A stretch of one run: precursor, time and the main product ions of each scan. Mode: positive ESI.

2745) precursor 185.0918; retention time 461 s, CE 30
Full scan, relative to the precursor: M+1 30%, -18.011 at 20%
92.0580[0.034]
110.0796[0.035]
119.0493[0.053]
120.0526[0.148]
123.0441[0.134]
124.0474[0.273]
136.0756[0.350]
137.0789[1.000]
138.0824[0.111]
148.0472[0.200]
166.0578[0.642]
167.0597[0.150]
183.0844[0.065]
183.0955[0.075]
185.0918[0.034]

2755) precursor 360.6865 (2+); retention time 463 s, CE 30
70.0295[0.062]
70.0659[0.555]
72.0815[0.110]
84.0449[0.073]
84.0813[0.235]
86.0970[0.181]
110.0715[0.363]
116.0708[1.000]
117.0741[0.076]
118.0863[0.047]
129.1023[0.366]
136.0756[0.046]
156.0766[0.081]
166.0610[0.164]
182.0811[0.060]
184.0756[0.150]
212.0948[0.062]
229.0969[0.119]
237.0905[0.074]
240.1014[0.171]
245.0914[0.071]
247.1399[0.047]
251.1498[0.067]
254.1171[0.126]
269.1279[0.079]
283.0962[0.133]
289.1575[0.067]
298.1068[0.110]
315.1334[0.532]
316.1176[0.062]
316.1364[0.112]
344.1115[0.065]
440.2498[0.051]
450.2345[0.067]
468.2448[0.056]
577.3079[0.089]

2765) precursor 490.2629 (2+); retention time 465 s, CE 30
70.0659[0.439]
72.0815[0.097]
84.0449[0.274]
84.0813[0.143]
86.0969[0.583]
101.0713[0.661]
102.0553[0.191]
110.0715[0.391]
116.0708[1.000]
129.0659[0.074]
129.1022[0.751]
130.1055[0.065]
147.0763[0.070]
156.0766[0.120]
157.0971[0.070]
165.0545[0.086]
182.0812[0.125]
197.1283[0.472]
198.1235[0.089]
212.0947[0.075]
215.1389[0.764]
216.1338[0.426]
225.1232[0.187]
235.1186[0.180]
242.1495[0.081]
244.1287[0.140]
246.1809[0.105]
251.1498[0.137]
253.1292[0.214]
333.2128[0.092]
466.2765[0.093]
494.2710[0.166]
577.3084[0.101]
605.3027[0.143]
609.3345[0.109]
720.3659[0.090]

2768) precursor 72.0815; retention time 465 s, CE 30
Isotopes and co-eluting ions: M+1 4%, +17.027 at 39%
55.0551[0.171]
56.0585[0.010]
57.0582[0.031]
70.0659[0.016]
72.0815[1.000]

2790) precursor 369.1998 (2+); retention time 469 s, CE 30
70.0295[0.050]
70.0659[0.521]
72.0815[0.050]
84.0450[0.160]
84.0813[0.120]
86.0970[0.162]
101.0713[0.107]
110.0715[0.298]
116.0708[1.000]
117.0741[0.057]
129.0659[0.035]
129.1022[0.154]
130.0499[0.043]
132.1019[0.047]
146.0269[0.278]
147.0763[0.050]
156.0767[0.083]
224.0385[0.031]
226.0821[0.037]
235.1183[0.053]
251.1497[0.080]
253.1292[0.054]
288.6658[0.089]
289.1565[0.075]
289.6588[0.034]
293.0256[0.033]
302.6631[0.100]
311.6686[0.061]
367.0984[0.045]
379.2446[0.034]
447.1984[0.037]
450.2326[0.049]
468.2442[0.044]
494.2697[0.032]
577.3074[0.072]
605.3015[0.045]

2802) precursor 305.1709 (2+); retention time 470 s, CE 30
70.0659[0.706]
72.0815[1.000]
84.0814[0.452]
86.0970[0.410]
88.0398[0.178]
110.0715[0.481]
116.0708[0.822]
129.1023[0.674]
130.0499[0.132]
132.0114[0.104]
132.1019[0.115]
144.1018[0.305]
146.0269[0.307]
147.1127[0.127]
151.9833[0.110]
155.0812[0.153]
156.0766[0.386]
157.0607[0.191]
160.0426[0.515]
174.0542[0.196]
180.1017[0.172]
184.0426[0.352]
191.0813[0.101]
209.0920[0.149]
227.1024[0.443]
233.0917[0.102]
240.1703[0.141]
241.0636[0.157]
251.1021[0.110]
251.1500[0.188]
260.1966[0.122]
269.1126[0.229]
286.1758[0.188]
287.0693[0.303]
287.1233[0.438]
307.0938[0.111]

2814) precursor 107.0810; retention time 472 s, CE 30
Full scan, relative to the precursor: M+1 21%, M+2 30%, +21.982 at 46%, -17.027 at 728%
58.0660[0.129]
59.0694[0.229]
60.0727[1.000]
61.0760[0.336]

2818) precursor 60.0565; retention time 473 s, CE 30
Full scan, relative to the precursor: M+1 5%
53.0031[0.065]
58.0660[1.000]
60.0565[0.740]

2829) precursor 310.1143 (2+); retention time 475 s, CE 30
70.0659[0.202]
72.0815[0.096]
84.0450[0.050]
84.0813[0.324]
86.0970[0.075]
105.9782[0.037]
110.0715[0.346]
116.0709[0.064]
118.0864[0.039]
128.0707[0.037]
129.1022[0.067]
130.0863[0.151]
132.0114[0.052]
136.0756[0.235]
146.0269[0.061]
147.1127[0.289]
156.0767[0.219]
166.0611[0.054]
168.0589[0.075]
174.0218[0.109]
174.9730[0.042]
177.9989[0.049]
180.0767[0.068]
182.0923[0.106]
205.9939[1.000]
213.0975[0.044]
217.0719[0.068]
235.0823[0.818]
236.0863[0.077]
247.1438[0.173]
264.1445[0.038]
265.1549[0.037]
282.1195[0.038]
310.1143[0.682]
312.0638[0.051]
312.1671[0.045]

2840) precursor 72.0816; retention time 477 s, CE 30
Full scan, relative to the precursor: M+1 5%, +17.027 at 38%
55.0551[0.202]
56.0584[0.012]
57.0582[0.038]
70.0658[0.027]
72.0815[1.000]

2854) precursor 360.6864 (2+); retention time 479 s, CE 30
70.0659[0.750]
72.0815[0.165]
83.0610[0.042]
84.0449[0.080]
84.0813[0.309]
86.0970[0.186]
104.0709[0.132]
110.0715[0.375]
114.0552[0.065]
116.0708[1.000]
117.0741[0.053]
118.0864[0.054]
129.1023[0.541]
130.0498[0.047]
146.0269[0.048]
147.1127[0.078]
156.0767[0.137]
166.0612[0.050]
179.0068[0.047]
181.0134[0.054]
187.1078[0.048]
209.0554[0.062]
211.1075[0.443]
212.1111[0.050]
225.0122[0.046]
226.0821[0.046]
229.1180[0.095]
245.0919[0.116]
247.1284[0.050]
247.1399[0.067]
251.1499[0.106]
262.1396[0.058]
288.6659[0.070]
302.6637[0.052]
337.1501[0.057]
450.2318[0.048]

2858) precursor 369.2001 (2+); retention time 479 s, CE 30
70.0295[0.060]
70.0659[0.438]
83.0610[0.038]
84.0450[0.164]
84.0813[0.062]
86.0970[0.060]
101.0713[0.109]
110.0715[0.245]
116.0708[1.000]
117.0741[0.059]
129.0660[0.033]
129.1023[0.108]
130.0499[0.045]
147.0763[0.052]
156.0767[0.069]
226.0819[0.037]
235.1185[0.052]
251.1499[0.080]
253.1292[0.054]
288.6660[0.096]
289.1558[0.058]
302.6635[0.118]
303.1664[0.034]
311.6687[0.067]
355.1605[0.033]
360.6857[0.039]
379.2450[0.037]
440.2492[0.040]
447.1982[0.033]
450.2327[0.044]
468.2438[0.051]
494.3069[0.033]
577.3080[0.075]
605.3024[0.052]

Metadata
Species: Mus musculus gut microbiota
MS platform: Thermo Q Exactive Orbitrap
Dose: 4 g/L
Material: culture medium of fecal microbiota
Method: HILIC positive mode
Time: 24 h
Treatment: 13C-cellulose
Sample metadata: chromatography: HILIC; SeQuant ZIC-HILIC (150 x 2.1mm, 5um)
Title: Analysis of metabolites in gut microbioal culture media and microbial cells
